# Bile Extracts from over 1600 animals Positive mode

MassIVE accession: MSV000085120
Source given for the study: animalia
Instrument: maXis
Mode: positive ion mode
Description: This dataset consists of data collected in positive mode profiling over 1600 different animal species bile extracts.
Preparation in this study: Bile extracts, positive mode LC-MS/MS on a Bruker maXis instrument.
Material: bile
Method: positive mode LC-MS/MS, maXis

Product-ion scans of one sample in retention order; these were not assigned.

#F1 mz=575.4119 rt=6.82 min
strong (>30%): 575.4131
medium (5-30%): 301.1407
weak (<5%): 573.5231 573.4771 573.4232 573.3175 414.3644 413.3711 413.3454 397.3553 395.3641 301.0742 297.2255 265.1867 245.0927 184.0746 175.1537 173.0869 149.0237

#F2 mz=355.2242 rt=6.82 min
strong (>30%): 355.2224
medium (5-30%): 339.2981 336.2876 322.3302 321.2454 319.2362 298.2347 291.1929 250.2470 239.1860 227.1786 185.0714 184.0721 183.0851 161.1298 159.1199 149.1374 147.1215 135.1149 133.1070 132.0868 123.1167 122.1090 121.1027 121.0685 111.1081 95.0943 95.0239

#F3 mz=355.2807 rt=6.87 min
strong (>30%): 355.2785
weak (<5%): 353.2604 353.1145 325.2125 322.3300 303.1805 297.2535 285.1676 264.2765 240.2468 193.1940 186.1076 184.0728 174.1436 163.0456 159.1181 149.0637 147.1229 133.1009 133.0717 131.0733 123.1215 121.1050 119.0577 105.0727 100.0776 96.0817 95.0842

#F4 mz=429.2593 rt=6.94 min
strong (>30%): 429.2598 317.1330
medium (5-30%): 427.3002 318.1400 301.1407 189.0170 184.0728 171.0091 169.1223
weak (<5%): 427.2340 369.1187 367.3058 318.0994 303.1461 302.1444 253.1514 209.1612 201.1328 199.1504 190.0167 187.1481 183.1252 172.0139 170.1235 163.1106 159.1135 109.1055 109.0719

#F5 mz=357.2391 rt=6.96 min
strong (>30%): 357.2390 355.2790
medium (5-30%): 355.2162 184.0790
weak (<5%): 340.1380 324.2646 273.0829 261.1875 259.0880 237.2286 227.1547 224.0416 214.1768 198.1202 184.1110 177.1708 173.1425 172.0875 171.1132 159.1108 147.1214 145.1073 143.0944 137.0705 135.1206 121.1043 107.0883 95.0887

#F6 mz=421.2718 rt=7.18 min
strong (>30%): 184.0770 155.0120 149.0261 98.9894
medium (5-30%): 419.3166 419.2849 419.2461 419.1418 418.3416 418.2980 321.1426 319.2322 229.1973 198.9935 181.0134 171.1251 147.1148 145.1028 135.1214 135.0868 121.1074 119.0907 109.1049 109.0694 99.0166 95.0930
weak (<5%): 388.3003 105.0737

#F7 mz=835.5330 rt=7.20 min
strong (>30%): 429.2589 427.2443 184.0757
medium (5-30%): 430.2632 428.2482 301.1414
weak (<5%): 520.2678 483.2350 435.3136 431.2611 427.1707 425.2259 341.2959 317.1346 315.1175 302.1370 301.0905 189.0220 185.0774 146.9814

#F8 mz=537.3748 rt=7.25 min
strong (>30%): 537.3749 184.0709
medium (5-30%): 535.3607 534.3635 395.2583 350.2701 349.2623 349.1728 321.2227 261.0383 240.1271 239.1262 211.0954 149.0205 125.0044 104.1097
weak (<5%): 535.3148 534.2275 379.2707 337.2032 270.2835 253.1930 237.1451 226.1607 207.0851 193.1102 163.1122 163.0435

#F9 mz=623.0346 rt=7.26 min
strong (>30%): 623.0349 558.0154 540.0057 477.9922
medium (5-30%): 541.0067 478.9899 475.9922 457.9766 455.9864 415.9744 413.9784 393.9680 353.9539 351.9657 333.9516 331.9525 289.9398 287.9481 184.0757 125.9951
weak (<5%): 559.0256 475.9331 455.9384 391.9774 373.9732 352.9451 291.9316 204.9774

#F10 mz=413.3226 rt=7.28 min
strong (>30%): 413.3212
medium (5-30%): 411.2641 411.1731 397.3091 379.2992 239.1810 189.0996 185.1344 184.0717 173.1031 159.1103 149.1380 123.1219 95.0898
weak (<5%): 411.1516 368.2881 338.2126 337.2557 337.1864 335.2845 211.1438 209.1368 199.1509 163.1655 145.0981 119.0904 109.1032 101.0546

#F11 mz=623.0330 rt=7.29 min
strong (>30%): 623.0319 558.0181 540.0081 477.9887
medium (5-30%): 621.4324 559.0253 541.0115 539.9096 478.9886 475.9926 457.9818 455.9907 415.9691 413.9778 413.9403 395.9643 393.9719 373.9625 351.9588 333.9555 331.9524 329.9632 289.9466 287.9518 184.0770
weak (<5%): 411.9809 353.9554 291.9375

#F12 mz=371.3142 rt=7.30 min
strong (>30%): 184.0746
medium (5-30%): 369.2927 368.4290 335.2896 163.1522 161.1310 159.1237 149.1337 147.1230 135.1198 125.0977 123.1211 122.1066 121.0977 119.0916 109.1055 107.0917 97.1040 97.0723 95.0902
weak (<5%): 369.1268 355.2592 261.1975 242.2522 185.0768 173.1318 165.1301 150.1435

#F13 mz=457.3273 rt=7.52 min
strong (>30%): 457.3260 455.3320
medium (5-30%): 455.2360 439.3166
weak (<5%): 455.1909 454.4446 440.3175 439.2784 416.3158 399.3216 369.2704 341.2981 316.1338 301.1432 247.2461 200.0473 199.0910 197.1106 195.1419 195.1206 184.0779 173.1307 161.1210 150.1346 149.0222 139.1201 119.0816 109.1048

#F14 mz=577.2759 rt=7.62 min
strong (>30%): 577.2764
medium (5-30%): 521.2142 447.1398 373.1966 355.1870 184.0751
weak (<5%): 575.3774 523.2228 522.2168 521.0733 465.1518 449.1468 448.1440 374.2023 373.1332 356.1945 317.1388 301.1409 245.0786 204.0751 203.0714 104.1126

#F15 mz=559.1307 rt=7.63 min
strong (>30%): 559.1298 204.0750 203.0714 159.0836 149.0248
medium (5-30%): 557.3906 557.3077 556.5570 556.4578 556.4106 556.3710 358.0727 299.0599 266.2719 265.2699 264.2643 252.1677 245.2238 205.0778 184.0739 183.0661 161.0228 160.0836 151.0341 150.0256 131.0863 111.0453 109.1065

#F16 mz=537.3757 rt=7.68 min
strong (>30%): 537.3737 211.0959
medium (5-30%): 535.3747 350.2738 349.2689 239.1166 225.0428 184.0737
weak (<5%): 535.3252 534.3815 491.3538 477.3163 377.2656 335.2659 321.2263 299.0673 287.9954 281.0889 240.1243 225.1147 223.1453 223.0622 212.0964 209.1134 148.0065 140.0734 126.0219 104.1115

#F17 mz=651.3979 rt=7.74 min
strong (>30%): 651.3896 649.3839 649.2974 615.4199
medium (5-30%): 649.4642 648.5421 617.4368 616.4200 615.3041 614.4023 613.4103 411.2484 301.1491 280.2333 279.2339 261.0374 184.0752
weak (<5%): 616.3393 613.3367 537.1682 412.2644 408.2292 395.3606 389.1513 299.1095 163.0415 149.0266 109.1101

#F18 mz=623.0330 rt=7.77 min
strong (>30%): 623.0306 558.0104 540.0057 477.9909 184.0731
medium (5-30%): 621.4352 621.3911 559.0204 557.9198 541.0036 479.0021 476.9943 475.9911 457.9830 455.9861 415.9732 413.9779 393.9697 391.9760 353.9462 351.9633 349.9652 333.9510 331.9529 290.9279 289.9430 245.9352 204.9743

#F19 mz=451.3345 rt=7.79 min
strong (>30%): 451.3393 449.3229 184.0774
medium (5-30%): 449.2318 449.1926 448.3896 448.3407 420.4148 417.2182 403.3829 390.3038 349.2695 265.2673 265.1763 247.1757 208.0733 207.0633 201.1710 190.0899 181.0902 180.1299 177.1734 173.1344 159.1227 149.0246 135.1195 121.0373 105.0745

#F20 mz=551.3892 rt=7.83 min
strong (>30%): 551.3911 225.1119
medium (5-30%): 350.2721 349.2696
weak (<5%): 549.4875 549.3950 548.4080 548.3740 548.3344 533.3849 491.3332 464.3155 351.2680 350.2270 321.2358 321.2147 293.2155 264.2629 261.0330 253.1425 253.1110 239.1290 226.1169 203.0778 195.0701 189.0810 184.0767 149.1377

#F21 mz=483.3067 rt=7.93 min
strong (>30%): 483.3088 371.1802 301.1419 189.0183
medium (5-30%): 383.3260 372.1862 302.1445 223.1690 184.0736 183.1772 104.1087
weak (<5%): 481.3632 481.2537 444.3363 384.3341 383.2846 372.1427 307.2284 224.1774 223.1170 185.0774 183.1420 171.0009 165.1529 149.1333 147.1107 137.1222 95.0902

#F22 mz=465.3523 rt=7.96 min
strong (>30%): 465.3529
medium (5-30%): 463.3374 423.3255 350.2672 349.2677 184.0772
weak (<5%): 462.3038 442.2894 441.3335 433.3275 425.3102 425.2501 424.3285 419.3168 405.2718 403.3129 391.2595 341.2381 333.2779 321.2453 307.1983 298.3488 270.2807 267.1599 265.1421 242.2843 153.0518 135.1193

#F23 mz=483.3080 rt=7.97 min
strong (>30%): 483.3055
medium (5-30%): 481.3606 480.3520 441.3137 439.3167 407.3222 379.2976 371.1665 329.1704 302.1424 301.1426 235.1538 228.1483 223.1642 199.1350 189.1615 189.0186 185.1190 184.0763 183.1733 175.1499 163.1498 159.1185 149.0262 147.1106 109.1050 104.1127 95.0905

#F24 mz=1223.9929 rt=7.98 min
strong (>30%): 441.3324 423.3214
medium (5-30%): 823.6560 442.3362 424.3245
weak (<5%): 825.6677 824.6617 465.3530 464.3481 443.3370 425.3276

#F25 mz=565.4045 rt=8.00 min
strong (>30%): 565.4050 239.1256
medium (5-30%): 350.2736 349.2699
weak (<5%): 563.3859 562.4172 349.1964 312.2990 311.2939 261.0334 240.1286 239.0558 184.0758 153.0556

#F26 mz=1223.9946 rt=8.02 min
strong (>30%): 441.3343 423.3223
medium (5-30%): 823.6625 464.3538 442.3385 425.3301 424.3232 184.0746
weak (<5%): 824.6676 808.5715 787.6029 786.6094 786.5236 465.3477 464.2492 443.3315 442.2401 441.2204 424.2359 424.1984 423.1953 185.0739

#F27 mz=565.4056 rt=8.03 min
strong (>30%): 565.4053 239.1265
medium (5-30%): 350.2746 349.2699 240.1317
weak (<5%): 563.4037 562.4139 351.2765 312.3118 311.2892 261.0407 241.1265 211.0944 184.0796

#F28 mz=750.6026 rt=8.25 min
strong (>30%): 413.2655
medium (5-30%): 414.2672 301.1404 184.0761
weak (<5%): 454.2904 415.2744 360.3236 302.1416 189.0168 185.0784

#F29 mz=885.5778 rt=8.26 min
strong (>30%): 495.2987 413.2618 184.0749
medium (5-30%): 627.5427 499.3103 497.3147 496.3039 494.3860 493.3788 493.3039 492.3730 491.3784 491.3021 414.2646 301.1424
weak (<5%): 628.5406 498.3638 498.3189 495.1603 495.0986 494.5057 415.2663 363.3129 349.2650 301.1222 283.0070 262.0514 149.0282

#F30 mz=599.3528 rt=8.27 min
strong (>30%): 599.3552
medium (5-30%): 261.0366 184.0741
weak (<5%): 597.5726 597.4157 596.5405 596.4549 583.4323 563.4895 523.3428 478.3662 424.3676 384.3347 379.2980 302.2179 297.2304 289.0895 285.2173 271.2029 270.2416 267.1387 264.2666 262.0288 245.1022 244.1448 207.1310 161.1452 130.8376
